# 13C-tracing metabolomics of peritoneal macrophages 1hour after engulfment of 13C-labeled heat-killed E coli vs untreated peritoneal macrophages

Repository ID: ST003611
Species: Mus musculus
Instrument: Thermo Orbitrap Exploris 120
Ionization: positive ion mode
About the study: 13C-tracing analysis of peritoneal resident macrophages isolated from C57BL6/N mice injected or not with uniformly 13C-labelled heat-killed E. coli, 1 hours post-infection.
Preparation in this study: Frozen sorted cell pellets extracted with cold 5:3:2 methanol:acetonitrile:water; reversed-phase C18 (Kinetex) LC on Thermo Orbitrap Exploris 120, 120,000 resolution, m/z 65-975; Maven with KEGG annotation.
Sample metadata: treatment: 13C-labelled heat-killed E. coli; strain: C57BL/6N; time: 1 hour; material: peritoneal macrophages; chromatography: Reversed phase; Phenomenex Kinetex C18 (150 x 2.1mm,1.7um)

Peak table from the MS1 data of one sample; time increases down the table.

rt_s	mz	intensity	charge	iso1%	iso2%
122	745.558	2.8e5	-	-	-
122	386.358	2.4e5	-	-	-
122	316.321	1.8e5	-	-	-
122	594.377	1.5e5	-	-	-
122	211.169	1.4e5	-	-	-
122	374.326	1.4e5	-	-	-
122	839.563	9.5e4	-	-	-
122	749.590	7.5e4	-	-	-
122	564.367	7.1e4	-	-	-
122	78.505	6.4e4	-	-	-
122	273.242	6.3e4	-	-	-
122	754.593	6.1e4	-	-	-
122	500.277	6.1e4	-	-	-
122	787.669	4.9e5	1	57	-
122	528.309	2.6e5	1	29	-
122	191.164	2.4e5	-	-	-
122	99.014	2.1e5	-	-	-
122	500.379	1.2e5	-	-	-
122	505.335	1.0e5	-	-	-
122	193.159	8.2e4	-	-	-
122	399.348	6.9e4	-	-	-
122	741.647	6.2e4	-	-	-
123	272.258	1.2e6	1	19	-
123	481.311	2.3e5	-	-	-
123	239.128	7.9e4	-	-	-
123	223.169	7.8e4	-	-	-
123	294.240	7.2e4	-	-	-
123	258.279	5.7e5	1	18	-
123	223.064	2.9e5	-	-	-
123	255.159	2.7e5	-	-	-
123	753.588	1.5e5	-	-	-
123	479.225	1.5e5	-	-	-
123	809.652	9.3e4	-	-	-
123	729.591	9.2e4	-	-	-
123	169.159	7.0e4	-	-	-
123	153.127	6.0e4	-	-	-
123	302.305	1.3e6	1	28	102
123	814.688	1.0e6	-	-	-
123	702.544	4.1e5	1	54	-
123	719.544	2.1e5	-	-	-
123	442.353	2.0e5	-	-	-
123	725.532	1.5e5	-	-	-
123	135.081	1.4e5	-	-	-
123	242.284	1.4e5	-	-	-
123	666.435	1.2e5	-	-	-
123	527.297	9.8e4	-	-	-
123	474.270	7.7e4	-	-	-
123	173.154	6.3e4	-	-	-
123	810.528	5.9e4	-	-	-
123	398.327	8.5e5	1	26	-
123	705.588	7.7e5	1	52	14
123	692.559	5.5e5	-	-	-
123	301.075	3.4e5	-	-	-
123	335.306	9.4e4	-	-	-
123	239.201	8.7e4	-	-	-
123	195.174	8.0e4	-	-	-
123	727.569	7.3e4	-	-	-
123	351.785	7.0e4	-	-	-
123	406.338	6.2e4	-	-	-
124	279.093	1.1e6	1	17	-
124	151.075	8.7e5	1	9	-
124	101.071	5.3e5	-	-	-
124	811.669	2.8e5	1	44	-
124	153.113	1.6e5	-	-	-
124	800.673	1.1e5	-	-	-
124	299.306	1.1e5	-	-	-
124	237.149	8.0e4	-	-	-
124	747.608	7.0e4	-	-	-
124	81.507	6.3e4	-	-	-
124	718.626	6.1e4	-	-	-
124	720.554	5.6e5	1	50	-
124	480.309	5.0e5	-	-	-
124	203.201	3.9e5	-	-	-
124	185.190	2.0e5	-	-	-
124	213.600	1.9e5	-	-	-
124	277.216	1.9e5	-	-	-
124	353.801	1.8e5	-	-	-
124	608.393	1.7e5	-	-	-
124	385.167	1.3e5	-	-	-
124	165.091	1.2e5	-	-	-
124	175.112	1.2e5	-	-	-
124	185.154	1.1e5	-	-	-
124	185.117	1.1e5	-	-	-
124	243.196	1.0e5	-	-	-
124	225.185	1.0e5	-	-	-
124	181.122	9.4e4	-	-	-
124	213.185	9.2e4	-	-	-
124	348.274	8.7e4	-	-	-
124	123.081	8.2e4	-	-	-
124	361.222	7.4e4	-	-	-
124	773.529	6.6e4	-	-	-
124	369.204	6.5e4	-	-	-
124	424.342	1.0e6	1	26	-
124	784.587	9.8e5	-	-	-
124	719.579	9.1e5	-	-	-
124	113.071	6.3e5	-	-	-
124	744.555	5.6e5	-	-	-
124	316.343	3.1e5	-	-	-
124	192.138	2.4e5	-	-	-
124	386.327	1.9e5	-	-	-
